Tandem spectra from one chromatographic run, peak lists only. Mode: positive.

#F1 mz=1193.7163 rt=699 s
| m/z | rel. int. |
|---|---|
| 60.982 | 5 |
| 79.952 | 6 |
| 87.089 | 5 |
| 116.950 | 8 |
| 160.958 | 9 |
| 201.113 | 7 |
| 208.113 | 7 |
| 211.984 | 7 |
| 259.838 | 6 |
| 263.765 | 6 |
| 308.790 | 7 |
| 313.237 | 23 |
| 481.273 | 15 |
| 532.184 | 7 |
| 535.319 | 19 |
| 601.071 | 7 |
| 608.543 | 6 |
| 681.372 | 19 |
| 735.424 | 11 |
| 871.991 | 6 |
| 881.476 | 11 |
| 898.937 | 6 |
| 1193.713 | 100 |

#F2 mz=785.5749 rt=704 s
| m/z | rel. int. |
|---|---|
| 64.063 | 1 |
| 114.081 | 1 |
| 125.876 | 3 |
| 149.192 | 2 |
| 197.167 | 1 |
| 232.918 | 1 |
| 278.047 | 1 |
| 366.890 | 1 |
| 376.339 | 2 |
| 705.888 | 2 |
| 785.574 | 100 |

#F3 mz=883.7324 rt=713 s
| m/z | rel. int. |
|---|---|
| 134.997 | 1 |
| 146.884 | 1 |
| 173.962 | 1 |
| 199.007 | 2 |
| 213.946 | 1 |
| 222.139 | 1 |
| 247.907 | 1 |
| 285.118 | 2 |
| 316.256 | 1 |
| 333.204 | 2 |
| 453.303 | 2 |
| 537.398 | 2 |
| 823.079 | 1 |
| 883.732 | 100 |

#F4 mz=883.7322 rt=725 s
| m/z | rel. int. |
|---|---|
| 55.910 | 1 |
| 56.019 | 2 |
| 59.047 | 1 |
| 60.054 | 1 |
| 92.099 | 1 |
| 124.122 | 1 |
| 152.019 | 1 |
| 199.007 | 2 |
| 254.833 | 1 |
| 283.102 | 2 |
| 414.023 | 1 |
| 433.888 | 1 |
| 470.773 | 1 |
| 537.393 | 1 |
| 577.680 | 1 |
| 614.536 | 1 |
| 647.254 | 1 |
| 667.040 | 1 |
| 841.291 | 1 |
| 875.411 | 1 |
| 883.732 | 100 |

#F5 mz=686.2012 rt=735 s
| m/z | rel. int. |
|---|---|
| 91.057 | 58 |
| 114.074 | 6 |
| 149.045 | 10 |
| 167.055 | 37 |
| 168.056 | 6 |
| 169.053 | 6 |
| 223.064 | 11 |
| 225.043 | 36 |
| 226.045 | 7 |
| 227.023 | 10 |
| 227.041 | 10 |
| 239.095 | 52 |
| 240.095 | 14 |
| 241.092 | 20 |
| 285.009 | 14 |
| 287.009 | 10 |
| 299.061 | 30 |
| 300.060 | 12 |
| 301.057 | 11 |
| 303.021 | 9 |
| 355.070 | 27 |
| 356.069 | 14 |
| 357.067 | 28 |
| 359.027 | 97 |
| 360.028 | 58 |
| 361.026 | 100 |
| 420.992 | 11 |
| 431.087 | 10 |

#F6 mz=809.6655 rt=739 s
| m/z | rel. int. |
|---|---|
| 59.073 | 5 |
| 59.075 | 6 |
| 63.030 | 7 |
| 71.927 | 6 |
| 89.962 | 7 |
| 90.901 | 6 |
| 137.898 | 6 |
| 141.107 | 6 |
| 153.068 | 6 |
| 259.145 | 6 |
| 465.304 | 7 |
| 507.868 | 7 |
| 624.466 | 6 |
| 794.207 | 7 |
| 809.669 | 100 |

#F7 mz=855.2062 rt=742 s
| m/z | rel. int. |
|---|---|
| 66.963 | 3 |
| 68.093 | 3 |
| 70.048 | 2 |
| 86.998 | 3 |
| 134.110 | 2 |
| 140.131 | 2 |
| 153.194 | 4 |
| 179.078 | 2 |
| 202.039 | 3 |
| 304.852 | 3 |
| 310.749 | 3 |
| 432.142 | 3 |
| 448.006 | 3 |
| 642.791 | 3 |
| 761.792 | 3 |
| 824.017 | 3 |
| 855.205 | 100 |

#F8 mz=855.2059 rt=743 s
| m/z | rel. int. |
|---|---|
| 59.890 | 6 |
| 69.920 | 6 |
| 73.023 | 7 |
| 179.861 | 5 |
| 199.064 | 7 |
| 204.884 | 6 |
| 267.756 | 6 |
| 390.329 | 8 |
| 541.349 | 6 |
| 580.100 | 7 |
| 592.141 | 6 |
| 609.115 | 6 |
| 718.225 | 6 |
| 822.279 | 7 |
| 855.206 | 100 |

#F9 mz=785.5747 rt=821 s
| m/z | rel. int. |
|---|---|
| 64.923 | 2 |
| 141.042 | 2 |
| 150.933 | 2 |
| 153.017 | 2 |
| 153.099 | 2 |
| 196.065 | 2 |
| 280.922 | 2 |
| 328.782 | 2 |
| 438.175 | 2 |
| 618.773 | 2 |
| 647.233 | 2 |
| 724.684 | 2 |
| 727.043 | 2 |
| 770.002 | 2 |
| 785.573 | 100 |

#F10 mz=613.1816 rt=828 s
| m/z | rel. int. |
|---|---|
| 91.057 | 79 |
| 167.055 | 45 |
| 168.056 | 13 |
| 169.052 | 14 |
| 239.095 | 55 |
| 240.096 | 48 |
| 241.092 | 41 |
| 242.092 | 14 |
| 270.975 | 13 |
| 285.009 | 25 |
| 286.010 | 27 |
| 287.008 | 28 |
| 299.061 | 35 |
| 300.062 | 45 |
| 301.059 | 46 |
| 302.060 | 25 |
| 304.021 | 15 |
| 305.017 | 15 |
| 347.972 | 13 |
| 355.069 | 32 |
| 356.069 | 69 |
| 357.067 | 79 |
| 358.068 | 100 |
| 374.080 | 19 |
| 375.077 | 18 |
| 376.075 | 12 |
| 420.991 | 20 |
| 421.990 | 13 |

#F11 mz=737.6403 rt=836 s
| m/z | rel. int. |
|---|---|
| 82.008 | 28 |
| 89.899 | 31 |
| 97.903 | 30 |
| 108.023 | 30 |
| 123.995 | 35 |
| 194.131 | 32 |
| 205.016 | 58 |
| 233.070 | 41 |
| 249.041 | 100 |
| 279.861 | 39 |
| 558.213 | 41 |

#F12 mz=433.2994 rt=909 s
| m/z | rel. int. |
|---|---|
| 54.066 | 5 |
| 67.049 | 5 |
| 73.949 | 6 |
| 74.900 | 5 |
| 197.011 | 18 |
| 198.991 | 9 |
| 207.068 | 5 |
| 213.006 | 17 |
| 214.986 | 21 |
| 229.001 | 100 |
| 230.980 | 11 |
| 231.850 | 8 |
| 232.996 | 17 |
| 247.012 | 55 |
| 248.991 | 17 |
| 252.017 | 6 |
| 267.091 | 33 |
| 281.105 | 22 |
| 283.084 | 22 |
| 297.101 | 16 |
| 299.079 | 19 |
| 317.090 | 10 |
| 324.388 | 6 |
| 355.072 | 6 |
| 380.173 | 6 |
| 401.913 | 5 |
| 415.030 | 6 |
| 433.297 | 30 |

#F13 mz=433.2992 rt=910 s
| m/z | rel. int. |
|---|---|
| 51.983 | 4 |
| 75.901 | 4 |
| 91.047 | 5 |
| 91.097 | 4 |
| 102.861 | 5 |
| 110.106 | 5 |
| 152.055 | 5 |
| 185.097 | 5 |
| 197.011 | 16 |
| 213.007 | 26 |
| 214.984 | 16 |
| 229.001 | 100 |
| 230.981 | 12 |
| 232.997 | 23 |
| 247.011 | 48 |
| 248.990 | 14 |
| 267.090 | 27 |
| 281.104 | 19 |
| 283.084 | 23 |
| 297.100 | 15 |
| 299.079 | 20 |
| 301.094 | 11 |
| 315.109 | 8 |
| 317.088 | 10 |
| 433.296 | 30 |

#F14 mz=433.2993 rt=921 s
| m/z | rel. int. |
|---|---|
| 75.921 | 5 |
| 83.934 | 5 |
| 91.879 | 5 |
| 98.983 | 5 |
| 106.143 | 5 |
| 197.011 | 18 |
| 198.989 | 10 |
| 200.836 | 7 |
| 213.006 | 32 |
| 214.985 | 20 |
| 229.001 | 100 |
| 230.979 | 15 |
| 232.995 | 16 |
| 247.012 | 58 |
| 248.991 | 13 |
| 267.090 | 30 |
| 281.105 | 23 |
| 283.084 | 18 |
| 297.100 | 12 |
| 299.081 | 25 |
| 317.089 | 10 |
| 334.038 | 5 |
| 349.203 | 9 |
| 433.297 | 26 |

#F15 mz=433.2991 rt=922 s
| m/z | rel. int. |
|---|---|
| 173.083 | 6 |
| 197.011 | 17 |
| 198.992 | 7 |
| 213.006 | 20 |
| 214.986 | 21 |
| 229.001 | 100 |
| 232.997 | 23 |
| 246.109 | 6 |
| 247.012 | 45 |
| 248.991 | 12 |
| 267.089 | 19 |
| 281.106 | 24 |
| 283.085 | 24 |
| 297.101 | 11 |
| 299.079 | 21 |
| 301.095 | 10 |
| 302.338 | 6 |
| 318.820 | 6 |
| 358.344 | 6 |
| 433.297 | 38 |

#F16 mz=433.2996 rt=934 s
| m/z | rel. int. |
|---|---|
| 56.990 | 5 |
| 69.980 | 6 |
| 83.086 | 6 |
| 175.206 | 6 |
| 197.011 | 16 |
| 213.007 | 26 |
| 214.986 | 30 |
| 226.236 | 6 |
| 229.001 | 100 |
| 230.980 | 13 |
| 232.897 | 6 |
| 232.996 | 23 |
| 246.042 | 6 |
| 247.012 | 54 |
| 248.990 | 18 |
| 254.967 | 6 |
| 267.089 | 26 |
| 281.106 | 23 |
| 283.083 | 24 |
| 288.149 | 6 |
| 297.099 | 18 |
| 299.078 | 21 |
| 317.090 | 10 |
| 390.166 | 6 |
| 433.299 | 36 |

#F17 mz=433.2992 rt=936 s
| m/z | rel. int. |
|---|---|
| 57.889 | 6 |
| 68.955 | 5 |
| 166.818 | 6 |
| 197.010 | 15 |
| 197.831 | 6 |
| 213.007 | 25 |
| 214.985 | 27 |
| 222.853 | 6 |
| 229.001 | 100 |
| 230.980 | 11 |
| 232.996 | 18 |
| 247.012 | 44 |
| 248.990 | 17 |
| 259.898 | 6 |
| 267.089 | 33 |
| 281.104 | 17 |
| 283.084 | 20 |
| 297.098 | 15 |
| 299.079 | 15 |
| 301.092 | 6 |
| 340.888 | 7 |
| 355.950 | 6 |
| 393.022 | 5 |
| 412.861 | 6 |
| 420.003 | 6 |
| 433.297 | 32 |

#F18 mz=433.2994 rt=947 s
| m/z | rel. int. |
|---|---|
| 51.018 | 5 |
| 87.889 | 4 |
| 98.983 | 5 |
| 113.129 | 5 |
| 127.832 | 5 |
| 132.983 | 5 |
| 163.131 | 4 |
| 180.881 | 4 |
| 197.011 | 8 |
| 202.934 | 4 |
| 213.006 | 20 |
| 214.986 | 24 |
| 229.001 | 100 |
| 230.981 | 13 |
| 231.017 | 8 |
| 232.995 | 17 |
| 247.011 | 54 |
| 248.991 | 17 |
| 267.089 | 28 |
| 281.105 | 20 |
| 283.085 | 19 |
| 297.098 | 18 |
| 299.079 | 19 |
| 301.096 | 9 |
| 317.091 | 8 |
| 433.296 | 29 |

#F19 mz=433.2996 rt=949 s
| m/z | rel. int. |
|---|---|
| 66.005 | 4 |
| 89.983 | 5 |
| 123.983 | 6 |
| 139.838 | 4 |
| 140.115 | 5 |
| 178.999 | 5 |
| 197.011 | 14 |
| 198.989 | 8 |
| 213.006 | 28 |
| 214.984 | 26 |
| 229.001 | 100 |
| 230.981 | 11 |
| 232.996 | 19 |
| 247.012 | 49 |
| 248.991 | 19 |
| 252.014 | 5 |
| 267.089 | 31 |
| 272.179 | 5 |
| 281.104 | 14 |
| 283.084 | 22 |
| 297.099 | 20 |
| 299.078 | 20 |
| 317.089 | 10 |
| 336.220 | 5 |
| 388.983 | 5 |
| 433.297 | 37 |

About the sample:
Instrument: LTQ Orbitrap Elite
Study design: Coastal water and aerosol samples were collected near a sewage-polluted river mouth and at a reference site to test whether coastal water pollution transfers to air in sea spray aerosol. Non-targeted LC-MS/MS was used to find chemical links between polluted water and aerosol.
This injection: run type: pooled QC
Dataset: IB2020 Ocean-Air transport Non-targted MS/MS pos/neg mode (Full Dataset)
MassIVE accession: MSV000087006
